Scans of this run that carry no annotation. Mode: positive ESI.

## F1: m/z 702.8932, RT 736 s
m/z	159.0032	227.0060	243.9982	275.2282	363.0141	365.0186	365.3211	365.3629	381.3835	431.0180	432.0207	433.0223	466.6544	499.0233	516.0335	567.0331	569.0329	633.6500	635.0250	636.6503	638.5525	663.5981	670.2027	673.5560	683.7494	699.6647	700.1675	700.9188
Intensity	31.32	79.00	9.00	8.63	21.95	10.13	8.82	8.26	8.26	100.00	13.88	13.88	14.64	32.28	8.26	21.20	11.44	9.00	10.88	8.07	8.44	10.69	10.69	8.07	8.07	15.38	12.01	8.63

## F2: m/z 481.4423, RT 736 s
m/z	159.0008	205.1592	241.1402	342.9452	350.0323	354.3875	370.4134	383.0995	387.9453	411.3258	436.5249	439.2570	441.4012	447.8920	465.2036	479.2247	479.3947	479.6578
Intensity	75.39	61.56	61.56	58.48	64.60	53.85	67.68	61.56	56.94	73.84	55.39	87.67	100.00	69.22	58.48	61.56	58.48	96.92

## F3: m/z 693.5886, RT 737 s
m/z	147.0378	227.0059	230.9763	254.2067	291.2408	311.3702	318.9085	352.9908	360.3547	363.0167	369.4334	420.8826	420.9868	431.0189	477.3357	489.0736	499.0167	501.7741	522.7238	558.6220	559.6084	585.5859	621.5716	657.5693	690.6582	690.7368	691.7648	691.9537
Intensity	27.74	100.00	33.55	32.27	26.45	29.68	26.45	35.50	40.65	49.03	26.45	28.38	38.70	54.20	32.27	26.45	32.91	27.10	32.27	73.55	42.57	47.10	36.14	29.68	38.06	39.37	27.74	63.86

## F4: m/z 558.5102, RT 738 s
m/z	159.0450	227.0591	241.2916	295.0860	352.9614	353.0641	363.1066	407.0971	413.4917	477.2910	481.4486	501.3434	511.8088	515.7432	519.2888	520.7277	535.6867	537.7668	538.7548	555.6104	556.1287	556.6282	556.7388	556.7928
Intensity	37.78	42.23	37.78	51.86	47.41	47.41	57.04	39.26	37.05	35.56	40.74	45.20	41.50	39.26	36.29	36.29	38.53	100.00	36.29	68.16	74.10	37.05	74.80	40.02

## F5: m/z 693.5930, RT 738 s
m/z	159.0621	162.8983	177.1020	188.0228	227.0602	259.2346	303.3378	350.4267	353.0735	353.9830	363.0921	423.5129	427.3722	437.5134	477.1344	490.1441	544.1879	558.7499	559.2049	559.7592	597.2474	623.4022	680.7545	690.9244	691.1157	691.7999	691.8608	691.9443
Intensity	15.46	14.08	23.02	13.40	28.16	17.18	13.74	18.21	14.43	15.12	17.18	15.80	13.06	16.15	13.74	15.80	17.52	100.00	15.12	40.55	17.18	13.74	13.74	18.21	31.60	34.70	14.43	15.80

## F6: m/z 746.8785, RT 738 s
m/z	159.0520	201.0535	217.0255	227.0582	244.0638	301.3615	313.3057	339.3190	352.3184	352.9688	372.3641	413.1032	419.1819	441.0763	475.1653	562.7408	610.7490	679.9290	704.1833	709.7263	710.7285	711.6986	717.2853	731.0084	742.9685	744.5466	744.9048	745.1945
Intensity	29.23	28.57	28.57	42.85	27.94	33.78	30.52	29.88	29.23	29.88	41.58	29.23	30.52	29.23	42.22	33.12	32.49	28.57	27.94	100.00	68.19	33.78	38.96	29.23	27.94	28.57	37.03	84.43

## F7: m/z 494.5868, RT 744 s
m/z	97.1150	159.0067	195.2301	208.9505	227.0071	239.1750	271.8701	283.1656	286.2687	295.0091	338.1075	358.2324	358.3506	363.0157	425.4098	426.1901	461.3557	489.9489	491.6528	492.4198	492.6650	492.9138
Intensity	5.56	9.15	7.53	4.99	100.00	5.22	5.68	5.22	5.91	12.05	5.33	6.14	6.14	14.60	4.75	6.03	7.07	4.75	7.18	4.99	31.87	4.99

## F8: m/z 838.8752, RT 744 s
m/z	158.9998	159.0230	175.1603	193.1528	227.0056	228.0045	228.2014	229.0561	232.9704	264.2419	282.3490	363.0158	364.0167	429.2649	431.0157	432.0234	439.2686	508.4737	511.4896	567.0281	620.5937	635.0234	703.0219	722.2562	771.0229	773.5265	780.0220	836.8461
Intensity	7.56	6.13	7.56	6.52	100.00	6.78	5.87	6.39	5.61	5.61	5.87	18.91	5.87	7.17	28.17	9.65	5.87	6.13	5.87	32.08	6.52	6.91	34.03	7.17	11.34	5.74	6.13	6.26

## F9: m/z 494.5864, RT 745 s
m/z	133.1347	159.0010	227.0068	227.8360	233.9174	243.9989	270.3407	295.0080	315.3404	322.3235	355.8739	356.3020	358.2469	363.0189	372.2631	373.9624	397.7491	403.2697	420.9901	431.0169	455.4253	463.7895	491.4107	492.4145	492.6698	492.7452	492.9650
Intensity	7.32	10.92	100.00	5.89	6.61	8.91	6.61	11.78	5.89	6.32	5.89	5.75	9.91	19.68	6.89	6.18	5.89	5.75	6.03	9.20	8.91	6.46	7.18	7.04	40.07	7.18	7.18

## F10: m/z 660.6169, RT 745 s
m/z	159.0039	161.0557	227.0027	252.9334	262.3122	263.2026	303.2614	318.3410	321.9484	368.8954	389.2294	415.3694	420.9983	421.9912	431.0205	455.4181	460.4395	497.3894	525.9521	532.5591	534.2094	594.6261	657.5316	657.6238	658.5151	658.5620	658.6936	659.0500
Intensity	44.79	44.79	69.79	46.88	45.83	44.79	39.58	45.83	41.67	46.88	42.71	47.92	40.62	45.83	61.46	43.75	51.04	39.58	40.62	45.83	48.96	40.62	67.71	80.21	81.25	57.29	100.00	41.67

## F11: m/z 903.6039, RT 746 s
m/z	159.0004	201.0075	213.1847	219.1158	227.0057	230.2275	241.2275	295.0139	295.1814	297.0171	352.9812	363.0141	431.0154	480.6695	499.0232	547.4094	567.0224	590.5466	607.4274	615.6092	625.4090	628.9845	635.0305	661.4653	664.6003	703.0447	771.0399	772.0330
Intensity	8.44	8.44	9.75	8.07	100.00	8.82	8.44	14.26	9.75	8.63	9.00	40.89	33.40	11.07	14.64	8.44	27.20	8.26	8.63	9.38	8.26	9.57	47.85	13.88	8.44	15.76	28.15	16.32

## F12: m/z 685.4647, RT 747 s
m/z	158.9670	175.9512	226.9496	230.9393	243.1790	251.1285	263.1196	272.2029	336.9199	380.3527	430.9118	431.9111	447.9075	453.0220	467.5351	479.0925	498.9117	503.1888	529.4407	615.5146	640.5590	664.4550	682.5748	683.2844	683.4322	683.5031	683.5742	683.6278
Intensity	72.77	31.64	72.15	29.76	27.85	28.49	36.08	34.17	32.28	28.49	46.83	31.02	47.47	30.38	45.56	29.76	51.26	29.11	26.59	27.85	27.85	29.76	100.00	32.90	90.51	29.76	63.28	37.34

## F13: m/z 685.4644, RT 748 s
m/z	158.9634	226.9496	243.1723	315.1750	329.1113	362.9269	379.9250	392.3443	406.2659	410.9684	430.9131	437.1642	522.5949	601.8985	607.9285	617.5307	617.9843	618.5781	660.4020	670.3142	682.3572	682.5787	683.4295	683.5807	683.6472	683.9332
Intensity	20.44	100.00	20.08	16.06	14.97	23.73	16.43	17.16	15.69	19.71	45.61	15.69	15.33	18.61	17.52	14.97	15.69	15.33	15.69	20.44	16.43	34.32	67.55	37.23	28.10	18.24

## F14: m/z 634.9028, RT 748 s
m/z	99.0388	158.9645	160.0759	166.0936	207.1239	223.1309	226.9516	232.8996	242.9365	254.2882	292.2957	294.9395	350.8121	362.9256	394.1715	430.9136	432.9180	467.0161	482.5247	493.5606	497.0994	498.9030	566.8904	569.3055	573.2519	581.6075	599.3624	632.3391
Intensity	9.58	73.54	8.54	10.63	9.38	10.00	100.00	9.17	8.54	17.30	8.12	17.71	8.33	86.87	11.66	77.69	8.33	9.58	8.33	8.33	9.17	25.83	10.42	8.12	10.00	10.42	11.66	9.58

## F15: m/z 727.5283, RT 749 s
m/z	152.1055	158.9633	226.9547	254.8820	260.9381	292.9629	335.2372	350.3426	369.1685	370.9371	445.1013	586.4730	640.9504	643.8910	649.1027	657.3600	679.4025	680.4092	685.4364	685.5228	685.6778	685.8470	686.4364	687.4380	694.4445	702.8500	704.4479	725.5424
Intensity	5.29	9.48	21.72	5.07	5.95	4.74	5.18	4.85	4.41	5.07	4.52	4.85	4.85	4.85	5.07	5.62	4.85	4.63	100.00	7.28	4.74	5.18	67.82	18.41	4.52	4.74	5.18	6.95

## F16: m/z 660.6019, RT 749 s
m/z	159.0653	184.8941	226.9524	230.9328	261.1021	283.2587	354.8267	356.3615	401.3073	404.2708	408.4187	427.3051	439.1970	446.3702	485.8452	495.2536	509.5555	576.3961	613.9738	640.5071	640.5877	650.8480	657.3792	657.5157	658.3836	658.4244	658.5707	658.6951
Intensity	7.80	7.45	19.51	9.40	6.74	7.62	7.27	6.74	7.62	8.15	6.92	9.40	6.74	7.09	6.56	7.27	7.27	7.80	7.09	7.27	6.92	10.11	15.08	7.45	14.72	6.38	100.00	6.74

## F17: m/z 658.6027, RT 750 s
m/z	219.1207	222.9492	226.9508	230.9353	249.1571	249.9210	252.8660	303.2249	352.8868	358.3734	362.1999	362.9225	389.8327	407.2444	422.8853	430.9303	456.8316	457.3481	575.4350	585.9948	588.4871	589.2510	592.7972	593.0153	650.8517	654.7057	656.5286	656.9431
Intensity	58.22	53.18	100.00	55.70	48.10	58.22	55.70	50.66	46.86	56.98	46.86	74.71	56.98	44.30	49.38	58.22	93.71	51.90	46.86	50.66	50.66	63.30	49.38	56.98	53.18	46.86	74.71	49.38

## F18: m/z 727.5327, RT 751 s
m/z	188.9722	216.9218	218.9264	226.9511	240.0876	294.9366	299.1186	320.8681	321.1662	323.0413	362.9198	388.8402	389.8445	430.9117	432.0149	456.8486	498.9013	566.8649	661.8129	662.5709	685.4335	686.2966	686.4366	687.4363	692.8550	708.4415	724.8281	725.5131
Intensity	5.97	4.99	4.99	19.13	5.11	5.24	5.48	6.70	5.24	6.21	8.16	4.99	4.99	8.04	6.21	5.85	5.85	5.36	5.24	5.11	100.00	6.82	50.93	23.39	5.11	6.21	5.97	8.16

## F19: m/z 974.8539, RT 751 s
m/z	158.9678	161.1422	183.1583	226.9619	231.1577	277.1848	362.9380	430.9335	433.0613	442.3333	466.5611	467.5522	480.5678	498.9210	498.9955	499.9267	566.9146	566.9953	567.9292	626.8292	634.8948	695.3460	702.8948	703.9061	770.8749	805.4189	838.8755	906.8625
Intensity	11.08	9.41	6.98	100.00	7.89	6.83	25.05	22.46	8.04	9.26	23.67	9.41	10.17	17.91	6.83	7.14	18.66	7.89	7.28	6.98	13.96	6.83	17.91	13.05	16.39	7.28	27.32	22.00

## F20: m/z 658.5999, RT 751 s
m/z	90.9812	151.0464	158.9716	216.9299	226.9609	250.9340	252.9113	288.1420	315.0406	320.8826	343.2426	371.1796	422.8984	430.9353	439.2164	452.7614	456.8547	460.3217	472.9474	494.5885	524.8607	571.2682	592.5485	627.1481	632.0067	641.5986	655.4623	658.6002
Intensity	8.14	7.93	7.54	7.74	17.86	9.92	7.54	8.53	9.12	8.14	8.14	8.14	7.93	11.71	7.93	7.74	8.53	8.14	12.50	8.53	10.52	7.93	10.31	9.12	8.93	7.74	8.14	100.00

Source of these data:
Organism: Cyanobacteria
Mass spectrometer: maXis
Preparation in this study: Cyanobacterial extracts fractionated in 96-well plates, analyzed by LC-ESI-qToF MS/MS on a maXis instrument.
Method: LC-ESI-qToF MS/MS, maXis
Project: Cyanobacteria
MassIVE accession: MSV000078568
